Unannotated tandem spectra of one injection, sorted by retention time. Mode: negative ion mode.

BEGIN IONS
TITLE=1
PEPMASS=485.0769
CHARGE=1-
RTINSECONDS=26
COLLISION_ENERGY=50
59.0138 100
201.0717 4
202.0788 19
203.0869 18
469.2527 3
END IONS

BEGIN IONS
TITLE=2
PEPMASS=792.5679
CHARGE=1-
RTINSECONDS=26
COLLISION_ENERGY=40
59.0139 8
61.9884 100
201.0719 8
202.0788 31
203.0870 28
253.2170 12
254.2211 12
255.2321 17
256.2361 11
719.5360 15
END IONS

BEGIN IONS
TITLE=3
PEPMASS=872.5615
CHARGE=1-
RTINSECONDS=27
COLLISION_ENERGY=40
59.0139 100
61.9885 4
141.0170 64
201.0717 15
202.0788 65
202.1029 3
203.0869 60
253.2175 3
281.2481 4
END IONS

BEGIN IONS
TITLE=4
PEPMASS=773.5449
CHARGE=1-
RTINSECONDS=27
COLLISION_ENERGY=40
78.9591 14
201.0719 20
202.0788 100
203.0867 82
227.2015 7
253.2178 61
255.2327 33
281.2495 33
327.2344 7
716.5219 43
END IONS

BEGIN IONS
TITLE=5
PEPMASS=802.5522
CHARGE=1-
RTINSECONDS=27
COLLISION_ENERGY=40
59.0139 31
78.9591 16
201.0712 10
202.0788 39
203.0866 36
253.2174 100
267.2331 34
279.2333 13
281.2484 29
728.5446 55
END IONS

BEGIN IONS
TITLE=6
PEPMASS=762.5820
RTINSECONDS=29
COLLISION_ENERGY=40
59.0139 37
78.9591 36
168.0431 13
201.0717 6
202.0788 31
203.0865 25
225.1860 11
227.2018 60
253.2174 100
688.4893 61
END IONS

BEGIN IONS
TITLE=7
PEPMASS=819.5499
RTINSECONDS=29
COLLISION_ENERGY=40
59.0139 36
61.9884 97
78.9592 16
202.0788 47
203.0867 45
255.2329 49
256.2365 28
281.2488 100
282.2523 63
745.5579 73
END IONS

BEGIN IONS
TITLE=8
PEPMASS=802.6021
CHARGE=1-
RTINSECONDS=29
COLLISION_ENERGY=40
59.0139 27
78.9591 13
201.0712 17
202.0788 67
203.0869 50
253.2175 100
267.2327 36
279.2322 10
281.2492 25
728.5478 52
END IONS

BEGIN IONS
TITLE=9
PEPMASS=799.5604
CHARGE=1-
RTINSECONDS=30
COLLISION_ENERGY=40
61.9886 8
78.9592 5
201.0719 24
202.0788 100
203.0868 85
253.2177 28
281.2492 27
378.7597 3
742.5417 16
END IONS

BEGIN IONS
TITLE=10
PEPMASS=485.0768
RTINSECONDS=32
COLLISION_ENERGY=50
59.0139 60
61.9886 3
62.9643 5
78.9592 5
201.0720 22
202.0788 100
203.0870 78
469.2511 6
END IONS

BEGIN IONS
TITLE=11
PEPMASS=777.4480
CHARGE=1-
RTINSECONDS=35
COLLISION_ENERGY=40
78.9592 15
196.1345 16
201.0716 24
202.0788 100
203.0872 83
253.2179 16
254.2216 9
281.2480 35
685.4571 9
703.5393 13
END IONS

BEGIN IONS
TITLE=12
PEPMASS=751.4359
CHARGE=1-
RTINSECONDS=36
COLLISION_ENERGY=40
61.9885 6
78.9593 8
152.9971 5
196.1345 16
201.0708 25
202.0788 100
203.0866 82
254.1390 5
255.2329 19
659.4348 8
END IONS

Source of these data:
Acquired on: Thermo Orbitrap Exploris 120
Run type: pooled QC
Run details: chromatography: HILIC; Atlantis Premier BEH Z-HILIC Column (2.1 × 100 mm, 1.7 μm); material: Tumor cells
Project: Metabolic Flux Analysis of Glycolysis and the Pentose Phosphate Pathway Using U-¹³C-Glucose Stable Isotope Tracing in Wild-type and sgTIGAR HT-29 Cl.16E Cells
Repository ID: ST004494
